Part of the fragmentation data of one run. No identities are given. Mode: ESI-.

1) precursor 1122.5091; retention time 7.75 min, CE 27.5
m/z (Th)|height
112.987|100
91.976|55
248.961|15
627.359|12
180.974|12
565.571|11
385.990|11
201.977|11
180.199|10
235.913|10
291.038|10
342.297|9
89.868|8

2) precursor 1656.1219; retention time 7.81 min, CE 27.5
m/z (Th)|height
303.233|100
279.234|47
417.326|39
304.234|34
455.077|32
463.789|31
273.669|31
214.282|30
166.193|24
117.136|19
144.368|19

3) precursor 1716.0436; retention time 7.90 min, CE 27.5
m/z (Th)|height
857.516|100
858.527|66
303.233|49
255.234|47
241.012|42
391.227|28
1195.459|17
553.277|17
616.402|17
152.997|15
381.121|14
142.723|8
125.872|7

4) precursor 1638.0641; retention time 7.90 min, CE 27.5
m/z (Th)|height
857.515|100
858.527|61
303.233|46
255.233|44
241.012|29
1249.803|21
304.236|21
482.660|18
446.778|18
345.266|17
329.194|16
209.546|15
302.473|15
248.565|15

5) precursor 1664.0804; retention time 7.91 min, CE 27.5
m/z (Th)|height
858.519|100
857.519|99
303.232|78
241.012|68
1562.309|56
1620.883|53
391.224|51
515.323|45
447.494|39
255.234|38
263.569|37
152.996|30
174.724|26
157.798|24

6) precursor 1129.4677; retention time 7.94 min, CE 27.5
m/z (Th)|height
91.973|100
91.978|72
857.515|59
447.248|49
457.181|44
247.006|43
168.064|37

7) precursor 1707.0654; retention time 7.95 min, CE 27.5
m/z (Th)|height
857.518|100
303.234|23
241.012|20
255.234|19
1461.090|14
553.275|12
602.957|9
378.073|9
247.031|8
226.217|8
357.135|7
374.957|7
200.429|7
169.095|6

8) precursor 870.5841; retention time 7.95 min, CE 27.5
m/z (Th)|height
89.025|100
91.977|47
279.232|19
91.971|16
456.113|12
79.086|10
243.739|9
220.055|9
293.169|9
78.087|8

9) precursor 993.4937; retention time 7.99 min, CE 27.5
m/z (Th)|height
91.976|100
857.523|91
303.231|35
255.234|27
745.362|23
134.871|22
93.970|21

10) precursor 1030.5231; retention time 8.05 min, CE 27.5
m/z (Th)|height
112.987|100
91.977|14
180.974|7
125.922|5

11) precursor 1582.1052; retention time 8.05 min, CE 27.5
m/z (Th)|height
279.233|100
277.218|45
1291.797|24
766.540|23
255.234|20
200.802|18
286.233|17
162.933|14
195.633|13
150.601|13
131.628|11

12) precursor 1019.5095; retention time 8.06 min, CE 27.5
m/z (Th)|height
883.537|100
91.973|56
241.013|37
281.249|36
303.233|28
879.366|18
172.198|16
238.844|15
83.001|14
98.938|13

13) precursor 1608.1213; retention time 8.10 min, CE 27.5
m/z (Th)|height
279.233|100
280.236|21
552.011|12
321.180|11
301.249|10
287.079|10
215.904|8
130.223|8
121.123|6
121.094|6

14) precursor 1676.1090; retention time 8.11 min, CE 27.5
m/z (Th)|height
1188.149|100
1128.677|86
707.729|84
753.499|83
279.236|76
377.186|73
217.316|69
298.258|67
361.992|66
139.745|48
124.585|41
125.341|40
122.292|40

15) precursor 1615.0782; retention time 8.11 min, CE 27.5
m/z (Th)|height
833.522|100
255.234|27
279.233|23
241.013|23
1207.677|16
636.662|14
1532.116|14
1279.697|14
488.754|14
1507.840|14
415.444|12
403.069|11
729.224|11
391.223|11

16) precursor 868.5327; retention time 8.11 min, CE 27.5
m/z (Th)|height
112.987|100
91.976|53
376.310|13
839.579|13
794.597|12
348.128|11
380.443|11
250.104|10

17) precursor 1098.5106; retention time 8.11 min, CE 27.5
m/z (Th)|height
112.987|100
91.975|46
180.974|14
291.185|11
207.936|11
884.807|10
117.984|10
798.005|10
652.443|9
233.120|9

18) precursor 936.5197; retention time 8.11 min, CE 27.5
m/z (Th)|height
112.987|100
697.855|19
87.015|15
350.820|15
538.750|15
446.973|15
314.099|14

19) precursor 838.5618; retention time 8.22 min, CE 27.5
m/z (Th)|height
303.233|100
267.233|38
91.977|18
91.971|9
259.242|7
369.873|6
257.024|5
334.034|5
545.912|5
503.400|5
241.218|5
642.093|5
422.211|5
427.856|5

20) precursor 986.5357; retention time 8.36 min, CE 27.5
m/z (Th)|height
112.987|100
91.973|8
91.979|7
180.974|4
97.976|3

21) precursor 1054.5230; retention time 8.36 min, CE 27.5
m/z (Th)|height
112.987|100
91.976|32
806.533|11
654.238|10
880.822|10
563.685|9

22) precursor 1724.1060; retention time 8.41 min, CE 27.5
m/z (Th)|height
327.235|100
790.545|61
1675.808|52
1330.317|49
255.233|45
903.079|39
441.115|34
131.322|20
123.581|19

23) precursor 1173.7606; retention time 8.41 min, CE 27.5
m/z (Th)|height
1173.761|100
91.975|40
892.423|12
951.257|10
115.033|9
253.734|8

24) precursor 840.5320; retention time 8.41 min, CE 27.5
m/z (Th)|height
327.234|100
255.233|94
283.243|68
91.973|46
91.979|22
463.333|16
231.247|15

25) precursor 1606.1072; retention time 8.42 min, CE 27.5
m/z (Th)|height
255.232|100
277.217|73
327.233|59
539.596|55
619.786|54
891.942|50
738.786|49
754.638|47
574.917|43
193.769|36
233.712|31
169.856|29
167.024|27
185.493|27

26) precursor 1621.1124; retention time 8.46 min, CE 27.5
m/z (Th)|height
687.544|100
112.987|65
1424.443|15
255.236|13
1090.437|12
1535.875|12
361.133|11
168.044|11
220.723|11
384.658|10
126.512|6

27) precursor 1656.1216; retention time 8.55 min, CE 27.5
m/z (Th)|height
327.233|100
255.233|84
283.243|43
790.541|39
791.544|31
328.237|25
480.309|19
256.237|17
284.247|11
481.319|5
224.071|4
283.271|4
168.044|4
1512.024|4

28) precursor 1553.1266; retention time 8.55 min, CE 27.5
m/z (Th)|height
687.545|100
688.549|72
168.044|14
327.234|8
255.233|7
283.243|4
328.235|2
877.243|2
964.472|2
654.855|2
408.809|2
559.393|2
509.515|2
243.432|1

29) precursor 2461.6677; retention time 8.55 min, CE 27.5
m/z (Th)|height
327.233|100
255.234|71
790.540|58
283.243|55
1378.607|22
1850.723|19
896.348|19
480.306|18
1714.643|18
520.385|17
665.499|15
278.549|15
629.855|15
539.843|14

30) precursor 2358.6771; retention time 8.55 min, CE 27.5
m/z (Th)|height
687.546|100
688.549|16
327.233|14
790.541|9
255.233|8
168.044|7
393.067|5
193.737|4
294.905|4
182.052|4
260.258|4

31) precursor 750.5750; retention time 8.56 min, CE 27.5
m/z (Th)|height
255.233|100
227.202|73
690.556|50
168.044|19
91.972|14
91.979|10
78.959|6
169.048|4
688.549|4
689.551|4
452.277|4
170.048|4
669.662|3
193.826|3

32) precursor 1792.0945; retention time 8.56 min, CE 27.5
m/z (Th)|height
802.454|100
1047.893|100
1307.135|92
872.014|90
546.352|83
410.283|79
267.179|65
209.931|64
193.080|54
156.015|47

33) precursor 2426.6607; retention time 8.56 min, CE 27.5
m/z (Th)|height
687.546|100
971.271|23
1136.260|23
846.619|22
370.317|16
336.602|15

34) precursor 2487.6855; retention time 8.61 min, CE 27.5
m/z (Th)|height
2435.646|100
327.234|81
255.234|79
172.137|53
196.655|51
180.027|49

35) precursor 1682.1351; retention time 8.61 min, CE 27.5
m/z (Th)|height
327.233|100
281.249|45
283.244|39
255.233|36
328.237|28
816.562|20
790.549|19
1636.180|12
791.554|12
1143.908|11
901.951|11
284.247|11
373.461|10
577.474|10

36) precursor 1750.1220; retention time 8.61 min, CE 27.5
m/z (Th)|height
708.008|100
1093.238|97
259.075|66
255.730|59
248.826|59
218.690|57
134.254|54
146.701|46
139.775|44
140.025|42
121.378|41

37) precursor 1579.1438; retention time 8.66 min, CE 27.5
m/z (Th)|height
687.545|100
688.547|60
461.866|27
862.160|26
372.477|25
547.734|24
252.344|22

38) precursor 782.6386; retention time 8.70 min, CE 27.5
m/z (Th)|height
722.617|100
168.044|47
78.959|12
91.974|3
651.546|1

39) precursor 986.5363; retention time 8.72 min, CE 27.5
m/z (Th)|height
112.987|100
91.973|25
91.979|17
505.602|7
212.091|6
115.929|6
299.340|5
328.826|5
88.879|5
71.921|5

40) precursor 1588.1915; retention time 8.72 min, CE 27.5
m/z (Th)|height
722.618|100
168.044|10
1039.482|7
1248.084|7
256.851|6
331.428|5
292.509|5
240.661|4
160.758|4
188.633|4
129.440|4
160.580|4

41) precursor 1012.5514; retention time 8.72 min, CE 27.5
m/z (Th)|height
112.987|100
91.973|32
91.979|22
163.851|13
274.024|13
811.236|13
552.491|12
219.828|12
179.168|11
88.896|11
340.818|10

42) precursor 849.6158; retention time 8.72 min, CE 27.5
m/z (Th)|height
789.593|100
168.044|90
91.973|43
78.960|28
327.233|21
112.987|19
430.241|14
192.792|13
100.022|13
246.102|13

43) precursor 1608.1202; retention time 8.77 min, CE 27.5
m/z (Th)|height
303.233|100
255.233|42
766.541|40
480.310|11
259.244|7
168.044|3
303.203|2
1184.117|2
1397.687|2
1051.026|2
439.789|2
514.808|2
1089.995|2
694.179|2

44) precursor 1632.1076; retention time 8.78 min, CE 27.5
m/z (Th)|height
303.233|100
255.233|81
327.232|72
790.547|46
722.617|39
766.548|36
480.310|32
283.244|25
1620.596|24
858.072|23
1562.607|23
495.667|19
112.987|18
263.337|18

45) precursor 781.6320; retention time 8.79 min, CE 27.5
m/z (Th)|height
721.612|100
91.975|45
168.044|39
558.025|16
675.864|13
710.381|12
260.103|12
111.898|11

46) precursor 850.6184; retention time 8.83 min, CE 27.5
m/z (Th)|height
255.233|100
327.233|99
283.243|48
480.310|16
168.044|12
790.544|7
229.197|7
91.978|7
224.070|5
59.014|3
555.473|3
279.236|2
405.127|2
112.987|2

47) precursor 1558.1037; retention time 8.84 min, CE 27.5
m/z (Th)|height
303.233|100
253.217|69
255.234|69
716.524|28
766.538|28
480.310|17
856.431|9
639.502|8
460.539|8
377.592|7
281.955|7
303.799|7
311.612|6
259.242|6

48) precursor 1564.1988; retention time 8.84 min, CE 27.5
m/z (Th)|height
722.619|100
982.156|10
1160.332|10
697.884|10
538.858|9
326.468|8
268.568|8
218.166|7
171.291|6
128.345|5
144.234|5

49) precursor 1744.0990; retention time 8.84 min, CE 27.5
m/z (Th)|height
1242.713|100
422.406|88
1002.159|87
382.293|77
498.370|74
397.470|65
314.877|61
202.889|60
193.917|56
190.676|56
171.768|47
167.892|46
124.652|43
124.939|41

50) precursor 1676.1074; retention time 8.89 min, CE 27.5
m/z (Th)|height
303.232|100
255.232|36
766.542|35
1216.503|28
1199.697|26
403.427|20
211.186|19
218.356|19
170.014|17
134.641|16

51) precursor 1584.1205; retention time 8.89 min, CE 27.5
m/z (Th)|height
303.233|100
281.249|95
253.218|46
255.233|43
304.236|29
743.551|24
282.252|24
766.542|21
742.542|20
279.232|17
767.544|15
480.310|13
567.889|13
587.947|12

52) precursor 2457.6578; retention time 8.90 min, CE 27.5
m/z (Th)|height
303.234|100
766.540|32
1116.205|26
255.235|23
1879.519|23
883.416|22
1287.947|20
682.534|19
192.574|15
334.104|15
255.023|12
169.046|11
192.951|11

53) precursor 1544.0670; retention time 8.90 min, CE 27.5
m/z (Th)|height
327.235|100
255.233|80
283.245|36
452.279|28
762.514|24
1040.098|14
140.014|14
1123.049|12
1343.151|12
389.676|12
205.289|11
312.779|10
139.083|10
344.250|10

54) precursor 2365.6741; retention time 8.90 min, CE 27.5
m/z (Th)|height
303.233|100
281.249|51
766.540|31
255.233|30
742.536|26
2087.833|24
843.567|21
598.419|18
765.207|18
514.282|17
260.624|15
200.981|14

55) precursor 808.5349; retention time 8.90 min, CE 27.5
m/z (Th)|height
288.293|100
91.978|50
91.972|29
241.218|29
740.549|28
152.997|12
605.647|10
557.040|9
225.741|9
148.170|8

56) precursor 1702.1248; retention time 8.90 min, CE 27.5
m/z (Th)|height
1281.126|100
1017.822|95
1436.089|85
774.099|84
579.328|73
487.228|63
445.898|61
218.576|58
328.826|57
302.669|56
241.139|55
176.012|52
236.082|51
243.267|51

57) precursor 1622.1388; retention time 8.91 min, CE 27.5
m/z (Th)|height
303.234|100
255.234|48
963.541|42
760.519|38
304.236|28
174.787|24
214.751|24
134.664|23
114.651|17

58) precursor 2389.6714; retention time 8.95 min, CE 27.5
m/z (Th)|height
303.233|100
766.543|53
255.233|41
480.311|16
767.541|11
304.237|8
259.244|8
1294.431|6
757.742|6
990.187|5
458.046|4
329.911|3
261.791|3
267.416|3

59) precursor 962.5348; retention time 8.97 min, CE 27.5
m/z (Th)|height
112.987|100
91.977|30
91.971|11
770.052|11
738.865|10
190.994|10
859.547|10
176.966|10
870.379|9
96.116|9
225.931|9

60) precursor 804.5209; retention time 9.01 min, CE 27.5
m/z (Th)|height
280.237|100
279.233|96
255.233|40
281.240|40
256.237|33
257.240|12
744.547|12
327.233|11
283.242|6
168.044|6
91.973|5
282.252|4
481.314|4
482.316|4

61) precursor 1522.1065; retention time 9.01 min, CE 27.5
m/z (Th)|height
288.292|100
740.547|70
241.218|48
1114.293|30
833.435|25
633.941|22
328.876|21
249.888|21
172.277|20
138.590|20
161.906|19
185.182|19

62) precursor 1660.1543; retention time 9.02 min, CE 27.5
m/z (Th)|height
303.233|100
792.564|36
281.249|34
304.237|32
793.565|19
329.249|19
506.321|15
1256.788|13
448.484|12
196.915|11
500.211|11
242.523|10
247.776|10
192.589|10

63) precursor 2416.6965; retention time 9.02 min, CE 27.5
m/z (Th)|height
303.234|100
2151.395|40
1163.249|37
680.931|36
304.660|29
455.465|27
319.328|26
361.183|25
237.656|22

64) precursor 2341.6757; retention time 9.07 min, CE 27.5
m/z (Th)|height
279.233|100
255.233|50
303.233|46
742.541|44
766.533|22
280.237|8
743.548|8
480.310|8
1867.579|7
1309.153|5
1158.833|5
256.237|4
248.689|4
195.076|3

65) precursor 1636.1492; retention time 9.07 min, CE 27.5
m/z (Th)|height
279.234|100
281.249|70
567.856|50
303.234|49
186.062|34
135.256|32
121.682|30
132.893|29
116.200|23

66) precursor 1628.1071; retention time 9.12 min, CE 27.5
m/z (Th)|height
112.987|100
279.234|53
742.540|18
255.234|14
779.741|12
1522.864|11
1135.673|10
588.149|10
422.236|9
389.944|9
391.848|8
446.534|7
239.521|7
198.215|7

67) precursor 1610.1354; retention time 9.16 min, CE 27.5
m/z (Th)|height
279.233|100
303.233|77
742.538|35
255.234|34
281.249|34
792.555|34
329.249|19
1241.800|14
1030.001|14
860.472|13
506.326|12
768.568|11
313.259|10
491.427|10

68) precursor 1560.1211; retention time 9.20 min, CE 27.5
m/z (Th)|height
279.233|100
742.540|35
255.233|33
480.310|7
168.044|2
224.070|1

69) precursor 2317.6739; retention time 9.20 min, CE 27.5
m/z (Th)|height
279.233|100
742.541|45
255.233|31
743.543|9
280.237|8
480.311|6
256.237|2
462.299|2
224.071|1
168.043|1
742.403|1
481.310|1

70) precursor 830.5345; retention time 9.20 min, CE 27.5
m/z (Th)|height
279.233|100
280.237|97
281.245|51
282.252|37
327.233|16
283.249|12
91.973|11
770.564|10
507.327|4
168.044|4
520.307|4
91.979|4
224.070|3
508.333|3

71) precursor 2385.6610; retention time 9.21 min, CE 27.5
m/z (Th)|height
279.233|100
742.540|37
1831.780|30
255.233|29
1285.281|27
758.446|26
593.373|24
233.401|17
174.216|16
175.560|16

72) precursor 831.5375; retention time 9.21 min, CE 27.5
m/z (Th)|height
280.237|100
279.233|77
281.241|71
282.252|30
91.974|27
328.237|20
327.233|19
283.252|16
284.250|16
168.044|9
518.454|6
88.997|5
277.238|5
102.077|5

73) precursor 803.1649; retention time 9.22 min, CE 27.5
m/z (Th)|height
279.233|100
255.233|37
280.236|22
256.237|7
480.309|3
168.044|3
742.541|3
743.544|3
224.070|2

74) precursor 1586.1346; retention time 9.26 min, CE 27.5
m/z (Th)|height
279.233|100
281.249|19
768.557|17
742.541|16
255.233|16
480.309|4
506.325|3
168.044|2
224.070|1
504.312|1
462.300|1
486.300|1

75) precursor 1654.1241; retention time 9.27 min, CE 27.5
m/z (Th)|height
279.233|100
208.336|34
753.147|33
345.024|29
348.876|27
199.942|25
218.227|25
252.562|24
233.103|23
162.255|21
185.055|21
158.600|16

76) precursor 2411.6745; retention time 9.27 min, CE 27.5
m/z (Th)|height
279.233|100
1724.509|33
708.334|27
440.114|27
947.931|26
407.521|26
277.589|24
197.412|17
222.656|17

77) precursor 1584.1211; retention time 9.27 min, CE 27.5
m/z (Th)|height
303.233|100
279.233|87
255.233|66
742.544|46
915.855|27
1029.218|27
359.527|21
280.810|19
289.235|19
165.772|18
164.517|15
186.798|14
177.018|14
120.431|11

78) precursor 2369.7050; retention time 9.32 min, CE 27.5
m/z (Th)|height
279.233|100
768.564|25
281.249|24
742.537|17
255.234|10
769.553|7
280.234|6
301.563|4

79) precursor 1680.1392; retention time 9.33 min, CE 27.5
m/z (Th)|height
279.233|100
739.777|63
509.516|58
257.755|44
200.589|38
138.110|35
163.435|33
129.933|30

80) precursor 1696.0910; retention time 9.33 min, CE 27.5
m/z (Th)|height
1457.690|100
279.233|68
187.594|60
294.138|58
230.479|54
173.424|53
158.379|53
217.694|51
181.428|51
173.333|49
127.728|39

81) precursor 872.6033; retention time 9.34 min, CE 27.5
m/z (Th)|height
89.025|100
112.987|73
91.976|20
279.234|20
665.911|14
233.952|14
367.872|13
238.876|12
862.932|12

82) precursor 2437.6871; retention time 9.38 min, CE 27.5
m/z (Th)|height
413.481|100
279.233|81
366.962|79
240.566|70
207.218|66
211.559|66
179.404|65
195.475|62
201.312|60
168.459|58

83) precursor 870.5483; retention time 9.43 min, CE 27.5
m/z (Th)|height
112.987|100
91.978|6
91.972|4
324.397|3
322.385|3
279.231|3
230.997|3
433.398|2
90.892|2
140.906|2
199.984|2

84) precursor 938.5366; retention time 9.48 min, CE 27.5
m/z (Th)|height
112.987|100
91.973|22
720.426|8
705.615|8
589.722|7
227.932|7
866.182|7
396.075|7
145.134|6

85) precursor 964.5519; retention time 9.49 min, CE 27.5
m/z (Th)|height
91.975|100
112.987|97
921.435|15
785.892|13
567.805|13
147.921|12
929.274|12
207.115|10

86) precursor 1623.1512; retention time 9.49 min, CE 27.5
m/z (Th)|height
112.987|100
1324.602|61
609.515|49
871.599|48
580.014|46
279.232|46
495.032|45
480.076|44
345.112|36
230.509|35
215.070|34
192.697|34
153.276|29
170.638|28

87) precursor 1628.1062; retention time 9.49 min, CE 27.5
m/z (Th)|height
1519.886|100
929.514|90
551.313|77
162.881|62
159.053|54
112.987|52
135.861|44

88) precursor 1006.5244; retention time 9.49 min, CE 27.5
m/z (Th)|height
112.987|100
91.978|48
91.972|25
575.878|17
737.394|16
304.042|15
384.671|14
104.898|13

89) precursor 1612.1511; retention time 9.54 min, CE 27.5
m/z (Th)|height
305.248|100
279.234|79
354.752|32
279.590|31
215.450|28
176.277|28
220.030|27
178.214|23
126.808|21
123.008|19

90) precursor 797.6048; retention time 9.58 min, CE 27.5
m/z (Th)|height
288.293|100
241.218|34
737.583|7
466.295|5
168.044|2
224.070|2
91.975|2
287.287|2

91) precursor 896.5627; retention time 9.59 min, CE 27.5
m/z (Th)|height
112.987|100
91.975|27
89.025|11
682.460|8
183.066|6
66.059|5

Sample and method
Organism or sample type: Mus musculus
MS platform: Thermo Q Exactive Orbitrap
Run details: treatment: vehicle; medium: control diet; material: blood plasma; sample source: Plasma; diet: ctrl; chromatography: Reversed phase; Thermo Acclaim C30 (150 x 2.1mm,3um)
Data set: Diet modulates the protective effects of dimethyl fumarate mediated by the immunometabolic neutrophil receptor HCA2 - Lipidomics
